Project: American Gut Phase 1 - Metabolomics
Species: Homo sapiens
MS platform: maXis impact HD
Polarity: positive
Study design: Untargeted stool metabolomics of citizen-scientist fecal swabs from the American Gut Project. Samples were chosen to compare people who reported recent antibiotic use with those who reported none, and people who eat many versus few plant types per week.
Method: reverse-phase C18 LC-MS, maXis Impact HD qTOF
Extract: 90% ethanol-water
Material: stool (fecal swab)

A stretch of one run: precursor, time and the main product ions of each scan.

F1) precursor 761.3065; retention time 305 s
110.0707 (48) / 128.0650 (45) / 168.0856 (46) / 183.0665 (51)
183.0922 (51) / 224.0562 (56) / 241.1339 (121) / 242.1375 (78)
254.1458 (45) / 278.1200 (48) / 285.1065 (46) / 287.1306 (91)
299.1394 (183) / 300.1342 (64) / 359.1337 (51) / 391.1532 (53)
474.9067 (57) / 475.1727 (1000) / 476.1664 (334) / 477.1805 (118)
514.2260 (46) / 647.3207 (51) / 675.4843 (43) / 676.6556 (53)
736.9932 (49) / 759.2989 (49) / 759.4048 (51) / 761.2972 (126)

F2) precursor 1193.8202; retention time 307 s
355.2635 (75) / 356.2661 (22) / 373.2733 (86) / 374.2776 (26)
391.2860 (75) / 392.2877 (31) / 408.3115 (38) / 413.2671 (1000)
414.2698 (276) / 415.2746 (36) / 429.2314 (22) / 431.2780 (26)
447.2426 (28) / 608.4026 (36) / 608.9086 (33) / 614.4023 (23)
800.5361 (31) / 801.0462 (27) / 803.5449 (244) / 804.0504 (27)
804.5466 (128) / 805.5452 (31) / 996.1784 (32) / 996.6772 (23)

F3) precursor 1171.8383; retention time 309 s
199.1473 (21) / 319.2432 (46) / 337.2531 (244) / 338.2562 (77)
355.2640 (846) / 356.2667 (211) / 357.2679 (30) / 373.2742 (928)
374.2776 (247) / 375.2812 (31) / 391.2847 (1000) / 392.2879 (271)
393.2907 (50) / 781.5620 (577) / 782.5661 (296) / 783.5698 (88)

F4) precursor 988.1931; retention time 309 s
319.2447 (29) / 337.2538 (188) / 338.2548 (44) / 355.2639 (540)
356.2672 (149) / 373.2745 (488) / 374.2780 (160) / 391.2852 (594)
392.2881 (145) / 393.2914 (29) / 408.3112 (79) / 409.3153 (30)
413.2670 (1000) / 414.2706 (266) / 415.2738 (59) / 431.2794 (33)
597.4158 (274) / 597.9167 (203) / 598.4197 (80) / 598.9146 (33)
781.5615 (218) / 782.5618 (88) / 783.5668 (30) / 803.5446 (219)
804.5501 (102) / 805.5508 (47)

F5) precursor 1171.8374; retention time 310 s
319.2439 (40) / 337.2522 (246) / 338.2542 (54) / 355.2636 (794)
356.2665 (219) / 357.2710 (34) / 373.2740 (875) / 374.2771 (246)
375.2803 (36) / 391.2851 (1000) / 392.2889 (261) / 393.2929 (41)
781.5626 (857) / 782.5657 (387) / 783.5672 (147) / 784.5670 (24)

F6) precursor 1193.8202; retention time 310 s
355.2627 (36) / 373.2745 (51) / 391.2842 (62) / 408.3105 (28)
413.2669 (1000) / 414.2700 (270) / 415.2752 (35) / 447.2420 (20)
608.4086 (38) / 608.9058 (21) / 801.0412 (23) / 803.5447 (242)
804.0482 (29) / 804.5455 (103) / 805.5521 (36)

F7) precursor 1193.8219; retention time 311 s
355.2652 (32) / 413.2664 (1000) / 414.2722 (228) / 415.2683 (38)
431.2744 (23) / 803.5452 (278) / 804.5439 (120) / 805.5483 (49)
1193.8201 (28)

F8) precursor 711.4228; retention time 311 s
89.0619 (41) / 97.0673 (47) / 115.0555 (47) / 145.0972 (85)
291.1258 (50) / 299.1301 (52) / 314.0875 (46) / 337.2549 (85)
348.2005 (58) / 355.2566 (199) / 394.2385 (46) / 399.3304 (47)
413.2664 (1000) / 414.2740 (472) / 431.2168 (49) / 431.2827 (84)
433.2884 (52) / 510.2711 (44) / 562.9328 (57) / 563.5991 (52)
564.3339 (50) / 593.3342 (52) / 665.3788 (50) / 675.4662 (46)
690.8902 (43) / 707.7340 (46) / 708.4119 (54) / 709.0061 (44)

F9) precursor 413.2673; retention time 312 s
111.0442 (39) / 135.0816 (56) / 144.1098 (76) / 145.0050 (60)
149.0991 (46) / 149.1344 (107) / 222.9787 (67) / 225.0014 (51)
233.0550 (62) / 248.1000 (56) / 249.1535 (58) / 251.1423 (58)
327.1724 (56) / 331.0253 (58) / 354.2363 (56) / 355.2629 (67)
360.9024 (65) / 373.2786 (39) / 380.3071 (44) / 401.7522 (49)
402.2473 (72) / 410.1755 (56) / 411.1656 (56) / 411.2751 (90)
411.3324 (58) / 413.2634 (1000)

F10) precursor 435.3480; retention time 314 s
98.9853 (98) / 109.1047 (100) / 117.0688 (87) / 205.0008 (83)
213.1646 (146) / 269.1153 (83) / 271.2049 (90) / 363.2957 (111)
377.1917 (85) / 381.3200 (140) / 382.3237 (90) / 397.3051 (148)
399.3213 (292) / 400.3281 (358) / 405.1677 (114) / 407.1227 (186)
409.1511 (87) / 412.1369 (146) / 414.1281 (94) / 415.2902 (87)
416.2868 (142) / 417.3383 (1000) / 418.3416 (356) / 419.3521 (90)
423.1685 (109) / 428.1741 (90) / 430.1318 (138) / 433.3155 (177)

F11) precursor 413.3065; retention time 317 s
85.0311 (80) / 119.0860 (1000) / 128.0665 (64) / 133.0663 (90)
135.0800 (359) / 143.0876 (64) / 149.1338 (62) / 166.0739 (82)
169.1033 (76) / 174.0702 (66) / 191.1392 (62) / 197.1329 (138)
225.1671 (62) / 237.1286 (66) / 251.1795 (131) / 252.1838 (76)
253.1920 (62) / 287.2065 (117) / 308.9560 (103) / 351.1792 (148)
353.2473 (101) / 377.2888 (66) / 379.2859 (80) / 395.2945 (616)
396.2484 (64) / 411.1999 (347) / 411.2596 (72) / 413.3007 (666)

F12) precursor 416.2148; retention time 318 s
91.0554 (39) / 107.0865 (22) / 108.0896 (22) / 119.0851 (1000)
120.0894 (60) / 121.0938 (25) / 135.0791 (207) / 136.0840 (30)
170.1103 (21) / 281.1377 (41) / 287.2221 (25) / 381.3115 (29)
391.1528 (28) / 399.3456 (20) / 414.1581 (32) / 416.2114 (70)

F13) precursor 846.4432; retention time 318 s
119.0844 (676) / 135.0829 (93) / 143.0804 (61) / 230.2507 (76)
281.1377 (85) / 335.1876 (64) / 343.1318 (59) / 355.1369 (64)
393.0412 (61) / 415.2107 (1000) / 416.2067 (239) / 419.2067 (78)
432.2410 (260) / 433.2327 (150) / 437.1909 (326) / 438.2004 (93)
459.2090 (68) / 479.0204 (87) / 503.2334 (66) / 513.2597 (61)
531.2231 (61) / 545.2829 (57) / 647.2460 (68) / 669.4530 (57)
690.8139 (61) / 782.7327 (59) / 842.1234 (59) / 842.3616 (91)

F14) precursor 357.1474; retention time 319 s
77.0053 (44) / 91.0521 (39) / 97.1011 (49) / 123.1171 (60)
124.0787 (47) / 159.1159 (40) / 171.0062 (44) / 171.0567 (44)
174.1307 (36) / 177.1627 (40) / 193.1219 (73) / 195.1827 (39)
203.1762 (36) / 208.0977 (42) / 217.2015 (47) / 221.1431 (46)
227.1835 (39) / 242.1896 (44) / 246.2330 (36) / 272.1529 (46)
291.1848 (36) / 297.1325 (40) / 297.2085 (46) / 332.1959 (56)
337.2934 (50) / 341.2493 (63) / 355.2650 (63) / 357.1472 (1000)

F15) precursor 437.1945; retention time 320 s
107.0865 (45) / 124.0860 (45) / 129.0397 (43) / 192.9941 (50)
206.7937 (69) / 230.0138 (57) / 240.9815 (49) / 303.0537 (55)
326.1518 (47) / 357.1423 (52) / 363.2999 (49) / 370.0878 (61)
378.6628 (43) / 380.1643 (59) / 389.1039 (52) / 391.1436 (116)
393.1425 (59) / 394.1393 (66) / 405.1649 (62) / 407.1296 (68)
407.1627 (75) / 409.1519 (59) / 412.1300 (55) / 423.1685 (64)
424.1624 (50) / 430.1389 (49) / 432.1463 (47) / 437.1959 (1000)

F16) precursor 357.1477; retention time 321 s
78.8833 (61) / 83.0842 (77) / 85.0959 (79) / 105.0744 (77)
131.0866 (82) / 139.1092 (69) / 148.0874 (56) / 157.9595 (56)
161.0991 (64) / 165.0970 (61) / 168.9982 (84) / 171.8659 (84)
172.1201 (61) / 181.1526 (64) / 184.1212 (61) / 259.0470 (84)
277.0213 (61) / 295.2357 (77) / 297.1433 (105) / 297.1989 (69)
332.1847 (64) / 333.3023 (66) / 337.2095 (113) / 339.2216 (110)
341.2151 (64) / 355.1472 (59) / 355.2706 (118) / 357.1501 (1000)

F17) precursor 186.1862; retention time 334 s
127.0905 (89) / 136.9547 (54) / 140.0827 (105) / 145.9552 (118)
149.1264 (86) / 167.1273 (70) / 186.1856 (1000)

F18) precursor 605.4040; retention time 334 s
119.0857 (28) / 120.0978 (20) / 122.0747 (23) / 137.0972 (79)
138.1022 (23) / 165.0388 (21) / 165.0925 (1000) / 166.0928 (122)
179.1006 (21) / 191.1062 (21) / 195.2109 (25) / 207.1190 (20)
252.2833 (23) / 263.2702 (36) / 311.1401 (22) / 365.2459 (20)
429.3737 (175) / 430.3742 (88) / 431.3764 (28) / 587.3970 (70)
588.3918 (27)

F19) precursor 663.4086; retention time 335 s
138.1054 (65) / 140.9994 (54) / 190.0949 (54) / 203.1476 (84)
284.2057 (58) / 297.1619 (58) / 335.1625 (315) / 336.1617 (86)
336.7116 (75) / 337.2354 (111) / 349.1820 (109) / 350.1826 (107)
351.1640 (60) / 351.1933 (61) / 414.3390 (65) / 467.2602 (54)
485.3580 (207) / 487.3745 (804) / 488.3806 (156) / 490.5595 (61)
559.0491 (67) / 586.3030 (60) / 601.2720 (63) / 620.0067 (71)
620.7044 (56) / 661.3732 (77) / 661.4052 (75) / 663.4039 (1000)

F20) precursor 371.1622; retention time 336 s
83.0122 (62) / 131.0862 (73) / 135.1199 (79) / 137.1369 (120)
151.0846 (73) / 169.1568 (85) / 184.0537 (56) / 184.0755 (65)
187.1126 (79) / 203.1182 (53) / 204.1206 (88) / 211.1492 (65)
217.0350 (76) / 221.1452 (65) / 230.9300 (70) / 234.1362 (62)
238.9737 (65) / 245.2346 (59) / 246.1529 (59) / 267.1779 (65)
285.9506 (53) / 298.2452 (53) / 307.9882 (70) / 328.2116 (76)
354.2774 (62) / 355.2238 (109) / 369.2775 (141) / 371.1617 (1000)

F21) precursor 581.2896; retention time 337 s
81.0661 (101) / 131.0896 (75) / 145.0997 (289) / 149.1337 (90)
173.1279 (92) / 195.9970 (113) / 201.1495 (139) / 201.1687 (176)
204.0972 (113) / 261.1633 (84) / 261.1907 (168) / 271.1429 (81)
360.2622 (84) / 401.1695 (84) / 403.2133 (98) / 444.3290 (81)
446.1913 (101) / 461.2547 (78) / 463.2342 (98) / 471.8752 (107)
486.2974 (113) / 489.1931 (87) / 521.3053 (98) / 523.2469 (95)
546.3174 (78) / 558.2260 (81) / 578.3049 (87) / 581.2915 (1000)

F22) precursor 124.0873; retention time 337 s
99.9460 (47) / 124.0879 (1000)

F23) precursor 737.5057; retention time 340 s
89.0617 (11) / 117.0927 (29) / 118.0957 (11) / 131.0707 (10)
168.0415 (10) / 175.1448 (10) / 177.1467 (11) / 186.1378 (15)
284.1505 (10) / 345.2273 (10) / 369.4408 (13) / 371.2498 (10)
437.2354 (10) / 541.3509 (11) / 578.3852 (10) / 637.3561 (9)
657.3089 (11) / 694.0594 (10) / 694.9753 (11) / 695.3524 (15)
729.8562 (11) / 730.8925 (13) / 734.3736 (12) / 734.5543 (14)
735.2283 (10) / 735.3309 (12) / 735.4094 (19) / 737.5027 (1000)

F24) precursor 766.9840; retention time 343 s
141.0198 (29) / 159.0448 (41) / 183.0900 (26) / 201.0924 (112)
217.9204 (42) / 372.8219 (708) / 373.8224 (46) / 390.9966 (22)
416.8501 (30) / 546.9243 (239) / 547.9254 (83) / 548.9306 (25)
590.8939 (44) / 590.9517 (1000) / 591.9589 (224) / 654.4010 (21)
677.3480 (20) / 709.3529 (26) / 752.7979 (23) / 758.4767 (24)
765.4715 (22)

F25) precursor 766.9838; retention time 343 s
131.0783 (21) / 141.0194 (24) / 159.0303 (47) / 160.0474 (23)
201.0889 (81) / 217.9214 (24) / 372.8221 (396) / 373.8328 (36)
546.9285 (307) / 547.9271 (45) / 590.9533 (1000) / 591.9560 (147)
592.9614 (63) / 765.1324 (28)

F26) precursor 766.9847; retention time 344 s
159.0461 (48) / 162.0269 (32) / 184.1188 (30) / 201.0938 (74)
217.9246 (55) / 240.8070 (31) / 243.1670 (31) / 245.9143 (75)
268.7517 (37) / 301.2703 (29) / 333.1562 (37) / 372.8192 (529)
373.7912 (37) / 373.8242 (52) / 375.1317 (32) / 387.3069 (34)
509.2244 (30) / 546.9269 (293) / 547.9019 (30) / 547.9367 (93)
548.9320 (32) / 587.2866 (51) / 590.9547 (1000) / 591.9665 (97)
622.0325 (31) / 647.3212 (36) / 745.1835 (32) / 765.1582 (42)

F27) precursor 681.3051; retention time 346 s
102.0696 (118) / 109.0404 (98) / 117.0722 (121) / 117.0906 (105)
133.0849 (154) / 143.0908 (82) / 171.1223 (108) / 177.1102 (78)
219.1271 (82) / 263.1990 (88) / 333.1521 (82) / 337.1596 (91)
352.9627 (85) / 359.2310 (118) / 365.2174 (108) / 441.2281 (108)
475.1792 (101) / 503.2559 (111) / 561.2616 (252) / 577.4123 (82)
621.2900 (203) / 622.3024 (82) / 639.8978 (160) / 659.1213 (82)
674.8840 (82) / 678.8747 (85) / 679.4770 (134) / 681.3098 (1000)

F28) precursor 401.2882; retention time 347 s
97.0634 (71) / 116.0331 (63) / 129.0529 (93) / 132.0988 (76)
145.0535 (84) / 164.1277 (71) / 165.1640 (87) / 167.1738 (68)
182.9426 (65) / 183.1466 (57) / 190.1224 (71) / 193.1017 (46)
203.1017 (71) / 208.9246 (55) / 218.9781 (65) / 235.2373 (74)
245.0632 (63) / 247.9344 (55) / 247.9585 (76) / 297.1935 (79)
342.2224 (87) / 343.1672 (79) / 346.0004 (90) / 346.9950 (74)
372.2249 (76) / 376.9969 (82) / 399.2676 (68) / 401.2867 (1000)

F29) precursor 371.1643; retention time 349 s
85.0288 (107) / 85.0767 (77) / 95.0152 (55) / 100.1192 (99)
129.0568 (63) / 130.0972 (115) / 147.0636 (140) / 195.0471 (71)
197.2220 (58) / 199.1718 (63) / 224.0924 (58) / 245.9377 (58)
260.0978 (47) / 267.1519 (49) / 278.9295 (74) / 279.2391 (85)
284.2140 (101) / 297.2176 (66) / 329.0031 (90) / 329.1947 (145)
329.9551 (55) / 333.2815 (60) / 346.2155 (74) / 355.3450 (68)
369.2393 (63) / 369.2722 (71) / 369.3436 (126) / 371.1628 (1000)

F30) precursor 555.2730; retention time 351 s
111.0819 (82) / 119.0849 (137) / 121.0641 (120) / 172.0164 (82)
177.1305 (171) / 191.1107 (113) / 208.9947 (82) / 213.1528 (113)
244.0851 (99) / 259.2107 (89) / 287.1701 (120) / 304.8664 (92)
319.1638 (103) / 358.1386 (82) / 373.7234 (110) / 375.2359 (127)
395.1006 (103) / 401.1218 (82) / 409.7309 (116) / 431.7360 (120)
447.2042 (82) / 483.3087 (92) / 495.2489 (123) / 511.7820 (110)
528.0605 (103) / 552.2843 (113) / 553.2924 (134) / 555.2764 (1000)

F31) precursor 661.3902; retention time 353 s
133.0841 (178) / 145.0075 (76) / 165.0971 (113) / 168.1061 (116)
183.1102 (108) / 221.1309 (89) / 227.1826 (108) / 256.1426 (76)
331.1688 (89) / 337.1486 (92) / 372.8364 (100) / 379.1624 (86)
405.2492 (89) / 419.2819 (78) / 447.3851 (129) / 448.3644 (92)
485.3569 (1000) / 486.3614 (275) / 525.3074 (84) / 549.1761 (89)
586.3453 (97) / 591.8573 (78) / 631.4021 (78) / 643.3793 (105)
654.7932 (92) / 658.3836 (81) / 658.7014 (84) / 659.4385 (92)

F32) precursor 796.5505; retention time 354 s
81.0714 (34) / 117.0922 (26) / 126.0510 (33) / 133.0847 (40)
170.0467 (34) / 212.1382 (28) / 275.1544 (27) / 286.1492 (36)
288.1740 (26) / 295.1402 (28) / 313.2681 (38) / 364.2645 (28)
385.1877 (73) / 429.3629 (34) / 454.2978 (45) / 455.2953 (42)
496.3240 (40) / 505.3447 (28) / 631.3542 (28) / 699.3273 (31)
715.4794 (33) / 766.2001 (30) / 779.1042 (36) / 788.9849 (38)
791.4113 (38) / 792.4513 (28) / 792.6017 (45) / 796.5459 (1000)

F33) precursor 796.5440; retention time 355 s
87.0489 (54) / 133.0826 (32) / 142.0897 (31) / 142.1705 (32)
152.9596 (39) / 169.1009 (28) / 220.0664 (33) / 229.1159 (27)
365.2376 (36) / 385.1693 (74) / 387.9975 (32) / 393.2033 (29)
451.8125 (40) / 504.2100 (33) / 603.3348 (31) / 629.5246 (33)
679.3798 (27) / 695.6703 (45) / 701.4504 (30) / 762.7683 (29)
772.1569 (29) / 779.3925 (39) / 779.9970 (37) / 789.4298 (35)
792.5504 (29) / 793.4667 (35) / 793.5791 (28) / 796.5479 (1000)

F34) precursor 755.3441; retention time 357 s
133.0917 (47) / 143.0877 (49) / 147.1164 (34) / 159.1164 (46)
163.1114 (55) / 185.1353 (60) / 198.1345 (75) / 253.1946 (112)
254.2030 (76) / 373.2708 (42) / 393.2400 (39) / 395.2260 (37)
515.2896 (49) / 535.5851 (38) / 573.2992 (41) / 575.2908 (92)
633.3351 (68) / 635.2893 (81) / 677.3434 (40) / 693.3354 (53)
695.3176 (246) / 697.3334 (71) / 713.3281 (44) / 752.3647 (42)
753.2997 (58) / 753.3771 (176) / 753.4926 (1000) / 755.3499 (986)

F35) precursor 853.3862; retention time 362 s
101.0598 (83) / 135.1130 (68) / 137.0602 (68) / 151.1264 (105)
159.1160 (115) / 243.1449 (70) / 279.1164 (65) / 291.2350 (65)
300.9295 (75) / 309.1624 (70) / 385.1947 (90) / 393.1873 (83)
412.3897 (80) / 423.2753 (100) / 433.2418 (97) / 663.4827 (83)
673.3137 (130) / 675.3680 (90) / 733.2619 (78) / 736.4375 (68)
772.3715 (100) / 793.3745 (115) / 795.3708 (193) / 807.0308 (85)
849.6529 (70) / 850.0212 (70) / 850.4182 (130) / 853.3832 (1000)

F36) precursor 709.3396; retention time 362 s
118.0829 (125) / 133.0921 (101) / 149.0939 (87) / 168.1168 (90)
171.1169 (74) / 193.1087 (120) / 199.1526 (90) / 254.1423 (74)
257.1741 (128) / 309.1767 (114) / 309.2070 (104) / 385.1763 (109)
389.2202 (84) / 389.2598 (76) / 409.2339 (82) / 453.2929 (134)
470.2630 (93) / 529.2858 (125) / 566.9624 (93) / 589.2905 (90)
593.0090 (76) / 629.2912 (76) / 643.9269 (93) / 649.3422 (248)
650.3176 (95) / 688.3688 (79) / 707.3549 (229) / 709.3335 (1000)

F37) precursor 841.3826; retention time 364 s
116.0718 (105) / 195.1168 (76) / 197.1335 (60) / 201.0891 (130)
202.0945 (57) / 217.9224 (76) / 279.2122 (50) / 339.2281 (100)
372.8223 (1000) / 373.8268 (115) / 420.3007 (53) / 479.2855 (50)
502.7346 (56) / 539.3035 (63) / 541.2764 (84) / 546.9234 (918)
547.9299 (305) / 601.3015 (72) / 661.3114 (137) / 661.9950 (98)
698.2119 (52) / 719.3581 (77) / 721.3365 (151) / 779.3693 (65)
781.3680 (248) / 782.3763 (86) / 839.4100 (241) / 841.3792 (768)

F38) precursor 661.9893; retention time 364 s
89.0559 (84) / 101.1177 (81) / 107.0704 (92) / 124.0820 (197)
134.0982 (103) / 138.1018 (84) / 146.0961 (108) / 189.1274 (84)
201.0919 (214) / 225.1599 (124) / 264.0640 (89) / 277.1923 (95)
313.2321 (86) / 348.9688 (111) / 366.6894 (89) / 372.8231 (919)
379.1978 (89) / 458.9896 (81) / 480.9954 (84) / 485.3582 (111)
489.7587 (111) / 546.9264 (1000) / 547.9296 (424) / 562.4017 (116)
628.2918 (100) / 658.7109 (195) / 659.9154 (84) / 660.4192 (81)

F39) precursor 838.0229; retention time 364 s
116.0692 (51) / 119.0860 (47) / 133.0857 (26) / 159.0479 (80)
201.0899 (73) / 207.1157 (25) / 217.9191 (70) / 265.1597 (24)
279.2119 (102) / 372.7696 (26) / 372.8223 (599) / 373.8234 (39)
399.2508 (37) / 421.2341 (24) / 546.9265 (1000) / 547.9310 (227)
548.9243 (24) / 659.3438 (22) / 661.3271 (29) / 661.9344 (23)
661.9879 (116) / 721.3324 (25) / 722.3630 (25) / 738.5231 (24)
759.3921 (34) / 779.3763 (37) / 781.3631 (90) / 782.3484 (27)

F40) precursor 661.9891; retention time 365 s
89.0610 (41) / 116.0693 (81) / 133.0828 (44) / 135.1203 (33)
159.0446 (44) / 187.1461 (34) / 201.0920 (159) / 217.9241 (43)
231.1500 (40) / 232.1394 (32) / 245.9343 (34) / 272.1605 (34)
301.2155 (33) / 336.2194 (42) / 372.8232 (603) / 376.9790 (33)
400.9099 (42) / 546.9262 (1000) / 547.9346 (175) / 562.8572 (35)
617.3531 (49) / 617.4462 (34) / 617.5432 (37) / 659.9694 (33)
660.0470 (54) / 660.1975 (37) / 660.2718 (34) / 660.4278 (33)

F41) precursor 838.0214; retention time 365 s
116.0706 (111) / 133.1044 (32) / 159.0432 (38) / 183.1182 (37)
197.1187 (29) / 201.0907 (140) / 217.9218 (47) / 264.0786 (46)
279.2077 (76) / 280.2207 (30) / 339.2333 (75) / 340.2458 (49)
372.8210 (668) / 373.8307 (42) / 479.2679 (26) / 539.2982 (49)
546.9255 (1000) / 547.9277 (208) / 618.0145 (32) / 661.3239 (55)
661.9931 (152) / 721.3505 (35) / 738.5134 (37) / 759.3878 (65)
779.3727 (30) / 781.3629 (79) / 782.3633 (36) / 838.0110 (29)

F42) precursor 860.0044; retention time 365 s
98.0754 (135) / 129.0572 (139) / 161.1359 (119) / 183.0927 (106)
183.1212 (112) / 246.9293 (96) / 255.1107 (119) / 288.1735 (96)
365.2839 (112) / 373.8261 (142) / 387.1865 (96) / 462.3374 (96)
524.2613 (106) / 546.9308 (158) / 547.9248 (337) / 568.9067 (116)
595.3586 (106) / 678.9131 (99) / 683.9728 (1000) / 684.9619 (205)
685.9746 (135) / 781.5300 (102) / 802.4669 (99) / 827.8011 (119)
848.9458 (109) / 857.4363 (165) / 858.4067 (195) / 860.0038 (809)

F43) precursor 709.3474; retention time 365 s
102.0676 (51) / 117.0729 (52) / 133.0839 (63) / 165.0684 (49)
177.1099 (65) / 180.0447 (55) / 220.2055 (47) / 227.0312 (73)
233.1953 (74) / 278.2297 (47) / 309.1786 (60) / 369.1117 (54)
378.2598 (49) / 432.2630 (52) / 455.2634 (54) / 458.7841 (55)
463.0399 (62) / 469.2726 (74) / 470.2597 (65) / 529.2846 (100)
574.8414 (51) / 589.2953 (79) / 626.3456 (47) / 649.3147 (142)
705.9247 (96) / 706.3864 (63) / 707.3723 (277) / 709.3408 (1000)

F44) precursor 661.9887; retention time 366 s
116.0729 (112) / 177.1130 (96) / 199.1240 (57) / 201.0919 (200)
217.9257 (61) / 221.1308 (68) / 233.1914 (64) / 257.8235 (97)
276.1507 (57) / 300.1719 (70) / 372.8246 (524) / 373.8222 (57)
375.2633 (57) / 405.9177 (83) / 443.2861 (96) / 445.1887 (79)
465.2815 (59) / 500.2864 (70) / 503.1554 (75) / 517.0832 (62)
546.8758 (61) / 546.9269 (1000) / 547.9316 (188) / 571.9391 (61)
585.3395 (62) / 625.3350 (86) / 648.8810 (59) / 659.4296 (64)

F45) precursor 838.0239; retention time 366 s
103.0499 (32) / 116.0719 (117) / 139.1173 (32) / 159.0453 (57)
201.0938 (105) / 211.1542 (36) / 217.9222 (36) / 279.2133 (100)
280.2157 (46) / 339.2318 (36) / 372.8211 (517) / 373.8279 (79)
390.9832 (45) / 481.2824 (38) / 541.2728 (46) / 546.9248 (1000)
547.9280 (231) / 548.9189 (41) / 618.0104 (82) / 661.9942 (161)
662.9935 (52) / 668.0378 (37) / 697.3682 (35) / 721.3380 (50)
738.4989 (50) / 781.3642 (92) / 782.3835 (68) / 836.4496 (53)

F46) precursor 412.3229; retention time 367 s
79.0569 (81) / 115.1098 (62) / 117.0928 (51) / 119.0832 (81)
127.0934 (89) / 160.0808 (59) / 168.0026 (95) / 199.1555 (54)
201.1595 (81) / 211.2139 (105) / 260.9723 (68) / 299.1277 (59)
300.2007 (122) / 302.2184 (54) / 317.1702 (62) / 320.1994 (70)
320.2705 (197) / 327.2318 (95) / 345.1664 (65) / 350.8593 (122)
353.2471 (81) / 369.9886 (78) / 374.2272 (86) / 388.9985 (78)
389.2938 (54) / 392.3376 (62) / 412.3223 (1000)

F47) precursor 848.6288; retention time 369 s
117.0886 (171) / 118.0927 (86) / 131.0820 (74) / 132.0843 (91)
133.0880 (89) / 144.0891 (83) / 180.0743 (80) / 181.0983 (74)
184.0734 (80) / 185.1307 (106) / 189.1107 (150) / 239.1127 (74)
286.1877 (150) / 305.2270 (74) / 350.9135 (83) / 581.4316 (100)
591.1733 (86) / 603.4325 (136) / 640.4954 (97) / 679.4593 (80)
691.3861 (91) / 733.2600 (97) / 735.1000 (130) / 768.3832 (89)
771.4739 (103) / 780.9344 (100) / 845.5063 (189) / 848.6275 (1000)

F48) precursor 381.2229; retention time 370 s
81.0689 (56) / 83.0885 (40) / 88.0480 (63) / 91.0553 (72)
95.0796 (38) / 107.0833 (67) / 121.0983 (54) / 123.1205 (58)
133.0027 (36) / 139.0225 (51) / 155.0099 (38) / 159.1179 (65)
199.0456 (58) / 231.9737 (63) / 255.9553 (49) / 293.1845 (63)
317.1777 (60) / 321.2066 (322) / 322.2116 (49) / 341.1075 (45)
341.2235 (221) / 359.2245 (45) / 364.2419 (36) / 379.2113 (47)
379.2461 (51) / 381.2257 (1000)

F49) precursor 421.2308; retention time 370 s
105.0692 (41) / 109.1021 (58) / 121.1101 (58) / 130.8620 (79)
146.9785 (55) / 155.0091 (60) / 163.1505 (77) / 175.1368 (77)
240.9839 (48) / 247.0930 (53) / 264.2482 (46) / 282.1122 (62)
288.1108 (65) / 305.0436 (72) / 321.1168 (65) / 335.2415 (50)
344.2330 (53) / 380.1679 (48) / 381.2009 (43) / 386.4660 (53)
402.2199 (43) / 415.2064 (60) / 419.1968 (113) / 419.2563 (55)
421.2307 (1000)

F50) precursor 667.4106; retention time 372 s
87.0453 (119) / 89.0594 (382) / 121.0634 (86) / 127.1460 (150)
133.0871 (478) / 146.0914 (87) / 166.0934 (92) / 177.1126 (250)
188.1041 (117) / 199.1228 (128) / 210.1176 (110) / 221.1384 (198)
247.2034 (123) / 291.2305 (224) / 309.1894 (88) / 311.2044 (89)
333.2100 (165) / 407.2078 (133) / 495.2542 (103) / 659.7416 (129)
660.0790 (141) / 660.4165 (207) / 661.7273 (223) / 662.0635 (96)
664.4435 (142) / 665.4267 (352) / 665.7559 (348) / 667.4147 (1000)

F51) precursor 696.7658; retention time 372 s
89.0595 (278) / 133.0870 (582) / 143.0939 (140) / 177.1108 (302)
210.1182 (132) / 221.1384 (383) / 247.2082 (215) / 254.1463 (166)
289.1845 (130) / 291.2281 (178) / 407.2117 (148) / 451.2346 (288)
457.2600 (128) / 515.3036 (156) / 517.2783 (158) / 552.5331 (138)
577.2939 (333) / 578.2991 (134) / 635.3656 (162) / 637.3199 (477)
657.3627 (132) / 689.7817 (189) / 691.0854 (187) / 693.3570 (134)
693.4590 (187) / 694.7764 (631) / 695.1061 (527) / 696.7661 (1000)
